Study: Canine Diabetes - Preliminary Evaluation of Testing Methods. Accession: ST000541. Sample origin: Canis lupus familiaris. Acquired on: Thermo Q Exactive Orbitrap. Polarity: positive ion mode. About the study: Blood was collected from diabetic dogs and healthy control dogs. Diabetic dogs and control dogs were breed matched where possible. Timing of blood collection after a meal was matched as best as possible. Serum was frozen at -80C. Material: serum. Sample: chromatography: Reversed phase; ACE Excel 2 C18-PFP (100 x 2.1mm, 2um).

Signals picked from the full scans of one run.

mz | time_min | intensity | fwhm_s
102.0660 | 0.76 | 2.3e5 | 2
312.1211 | 0.76 | 1.9e5 | 1
368.0968 | 0.76 | 1.9e5 | 1
150.1121 | 0.76 | 1.2e6 | 1
302.1336 | 0.76 | 4.3e5 | 1
70.0649 | 0.76 | 3.5e5 | 1
325.0542 | 0.76 | 2.2e5 | 1
161.0917 | 0.76 | 1.9e5 | 2
353.0799 | 0.76 | 8.4e5 | 1
331.0967 | 0.76 | 3.8e5 | 2
363.1296 | 0.76 | 7.5e5 | 2
373.1795 | 0.77 | 1.3e6 | 2
156.0418 | 0.77 | 1.3e6 | 1
305.1131 | 0.77 | 7.1e5 | 1
210.0163 | 0.77 | 6.1e5 | 2
83.0215 | 0.77 | 4.2e5 | 5
358.2072 | 0.77 | 3.9e5 | 1
305.2174 | 0.77 | 3.9e5 | 1
315.2015 | 0.77 | 2.3e5 | 1
394.1120 | 0.77 | 2.3e5 | 2
293.1559 | 0.77 | 1.9e5 | 2
255.1066 | 0.77 | 1.9e5 | 2
315.1627 | 0.77 | 1.4e6 | 1
201.9832 | 0.77 | 7.6e5 | 3
164.1279 | 0.77 | 5.0e5 | 1
217.1290 | 0.77 | 3.4e5 | 1
220.0662 | 0.77 | 1.1e6 | 2
75.0440 | 0.77 | 9.4e5 | 1
265.0222 | 0.77 | 4.8e5 | 4
74.0233 | 0.77 | 4.8e5 | 2
114.0549 | 0.77 | 4.4e5 | 11
385.1116 | 0.77 | 2.3e5 | 1
139.1113 | 0.77 | 2.2e5 | 5
395.1611 | 0.77 | 2.1e5 | 2
158.0923 | 0.77 | 2.1e5 | 2
155.1061 | 0.77 | 1.7e5 | 3
149.0264 | 0.78 | 1.2e6 | 3
351.1975 | 0.78 | 1.2e6 | 2
113.0708 | 0.78 | 1.1e6 | 2
177.0993 | 0.78 | 8.8e5 | 2
129.0907 | 0.78 | 5.6e5 | 42
341.1479 | 0.78 | 4.2e5 | 2
273.1199 | 0.78 | 4.0e5 | 1
102.0913 | 0.78 | 3.1e5 | 6
75.0262 | 0.78 | 2.4e5 | 2
127.1116 | 0.78 | 2.0e5 | 3
389.1444 | 0.78 | 1.7e5 | 1
90.5257 | 0.78 | 1.2e6 | 1
177.0066 | 0.78 | 7.4e5 | 2
119.0337 | 0.78 | 7.1e5 | 2
70.0650 | 0.78 | 6.7e5 | 2
106.0500 | 0.78 | 4.8e5 | 4
133.0966 | 0.78 | 4.1e5 | 2
130.0975 | 0.78 | 4.0e5 | 2
265.9980 | 0.78 | 2.8e5 | 2
306.0958 | 0.78 | 2.4e5 | 1
357.0696 | 0.78 | 2.0e5 | 1
113.0960 | 0.78 | 2.0e5 | 4
379.0953 | 0.78 | 1.9e5 | 2
334.2068 | 0.78 | 1.8e5 | 1
146.0811 | 0.78 | 4.3e5 | 4
156.0357 | 0.78 | 3.7e5 | 1
163.0707 | 0.78 | 2.0e5 | 2
139.0753 | 0.78 | 1.9e5 | 4
200.0435 | 0.78 | 1.7e5 | 2
95.5227 | 0.79 | 3.5e5 | 2
289.0446 | 0.79 | 2.4e5 | 1
122.0318 | 0.79 | 2.1e5 | 1
104.5279 | 0.79 | 1.8e5 | 2
372.0929 | 0.79 | 2.3e5 | 1
192.9789 | 0.79 | 2.2e5 | 2
160.0477 | 0.79 | 5.9e5 | 2
143.1065 | 0.79 | 4.6e5 | 24
113.0233 | 0.79 | 3.8e5 | 7
365.1040 | 0.79 | 3.2e5 | 3
268.0557 | 0.79 | 2.8e5 | 2
145.0259 | 0.80 | 6.9e5 | 1
310.1124 | 0.80 | 4.9e5 | 2
317.0946 | 0.80 | 4.4e5 | 1
238.9905 | 0.80 | 3.2e5 | 2
130.5256 | 0.80 | 3.0e5 | 1
99.0185 | 0.80 | 2.6e5 | 2
224.0477 | 0.80 | 2.2e5 | 1
131.0561 | 0.80 | 8.4e5 | 2
203.0147 | 0.80 | 8.3e5 | 2
73.0396 | 0.80 | 2.6e5 | 2
132.1019 | 0.80 | 2.6e5 | 2
186.0105 | 0.80 | 2.5e5 | 2
257.0456 | 0.80 | 8.3e5 | 1
136.5074 | 0.80 | 4.8e5 | 2
105.1039 | 0.80 | 3.6e5 | 2
248.9465 | 0.80 | 2.9e5 | 2
79.0178 | 0.81 | 1.0e6 | 2
352.2429 | 0.81 | 7.0e5 | 2
149.0339 | 0.81 | 4.3e5 | 2
355.0408 | 0.81 | 2.9e5 | 1
401.0463 | 0.81 | 2.9e5 | 1
138.0239 | 0.81 | 2.6e5 | 2
160.0963 | 0.81 | 2.0e5 | 1
261.0138 | 0.81 | 1.9e5 | 2
